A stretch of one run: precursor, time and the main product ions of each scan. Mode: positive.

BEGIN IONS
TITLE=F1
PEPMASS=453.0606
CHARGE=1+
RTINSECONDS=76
86.097 5
120.081 7
220.029 6
238.039 18
246.008 4
256.050 9
264.018 86
282.029 100
283.032 4
453.061 32
END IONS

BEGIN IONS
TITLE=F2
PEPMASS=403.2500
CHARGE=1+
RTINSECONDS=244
51.058 8
86.097 21
95.860 9
98.031 8
123.044 11
158.134 8
225.813 9
331.210 100
332.212 9
END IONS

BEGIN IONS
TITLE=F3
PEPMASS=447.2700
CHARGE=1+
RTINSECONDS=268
75.027 61
81.070 11
89.123 8
92.053 13
127.886 10
210.944 10
215.963 9
411.220 52
424.153 9
429.226 100
END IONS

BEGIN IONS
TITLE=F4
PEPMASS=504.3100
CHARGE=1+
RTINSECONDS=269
86.097 6
198.777 5
504.312 100
END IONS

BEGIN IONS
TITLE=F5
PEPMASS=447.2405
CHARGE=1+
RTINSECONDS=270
75.027 71
147.119 19
349.410 18
411.219 36
429.233 100
END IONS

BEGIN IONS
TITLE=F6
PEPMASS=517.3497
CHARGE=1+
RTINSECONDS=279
59.050 3
60.030 2
70.066 3
86.096 5
131.070 4
304.809 3
517.354 100
END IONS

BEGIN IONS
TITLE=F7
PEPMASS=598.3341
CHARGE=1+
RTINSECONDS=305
86.097 7
162.055 100
180.102 98
181.105 24
190.050 36
208.061 57
END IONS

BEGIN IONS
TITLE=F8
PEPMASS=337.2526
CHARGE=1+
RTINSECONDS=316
95.086 22
107.086 23
109.101 19
143.086 20
145.101 36
199.149 29
209.133 78
223.148 21
225.164 27
227.144 60
237.164 25
255.174 47
309.258 38
319.242 100
END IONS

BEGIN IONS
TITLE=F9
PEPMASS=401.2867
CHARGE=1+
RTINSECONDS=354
115.037 37
119.863 3
145.061 19
269.299 4
401.287 100
END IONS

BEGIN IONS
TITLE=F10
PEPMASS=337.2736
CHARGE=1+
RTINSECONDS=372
55.055 24
57.034 20
67.055 61
69.070 38
79.055 15
81.070 83
83.086 22
93.070 24
95.086 78
105.070 9
107.086 20
109.101 43
135.117 9
337.277 100
END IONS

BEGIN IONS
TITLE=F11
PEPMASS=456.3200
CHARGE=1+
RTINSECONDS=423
115.037 11
155.010 3
321.276 49
322.279 4
456.322 100
END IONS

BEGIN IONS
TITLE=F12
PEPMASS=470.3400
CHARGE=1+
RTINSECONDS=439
155.010 2
172.049 2
321.276 53
322.281 3
470.337 100
END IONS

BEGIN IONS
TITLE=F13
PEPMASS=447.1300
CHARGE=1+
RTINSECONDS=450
53.996 6
90.977 100
98.984 8
155.011 31
164.071 8
165.139 7
183.042 34
186.968 13
299.194 13
340.266 8
443.330 8
END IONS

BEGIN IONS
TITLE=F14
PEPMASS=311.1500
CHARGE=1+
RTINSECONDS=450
131.000 36
143.000 30
145.016 9
157.016 16
167.037 15
170.995 24
174.990 58
181.052 16
185.011 44
189.006 100
195.068 15
199.026 26
203.022 48
209.083 17
END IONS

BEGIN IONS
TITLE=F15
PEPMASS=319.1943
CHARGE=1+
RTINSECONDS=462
56.965 9
79.098 2
130.893 2
314.018 2
319.194 100
END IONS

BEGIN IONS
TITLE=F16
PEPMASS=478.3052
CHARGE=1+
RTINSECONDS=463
62.982 11
89.888 6
113.118 6
124.937 10
156.964 10
166.210 6
315.228 39
447.225 49
478.306 100
END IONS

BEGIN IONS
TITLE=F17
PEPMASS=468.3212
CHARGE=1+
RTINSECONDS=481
155.011 4
172.050 10
188.070 3
213.090 3
319.260 19
404.284 3
468.321 100
END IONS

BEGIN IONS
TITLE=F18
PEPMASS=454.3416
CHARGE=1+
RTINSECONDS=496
172.050 16
213.089 2
305.281 11
306.286 1
439.323 1
454.342 100
END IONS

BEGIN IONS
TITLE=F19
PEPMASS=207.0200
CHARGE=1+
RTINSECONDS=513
115.964 100
133.975 32
165.990 6
184.002 10
END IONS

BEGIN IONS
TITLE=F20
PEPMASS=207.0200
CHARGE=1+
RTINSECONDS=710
115.964 100
116.972 6
133.975 35
165.991 6
184.002 10
END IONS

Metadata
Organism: Mus musculus
Mass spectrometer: Q Exactive
Run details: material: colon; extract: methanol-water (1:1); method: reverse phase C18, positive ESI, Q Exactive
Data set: ABX 3D Mouse Plates 1-16
Tags: 3DMouse
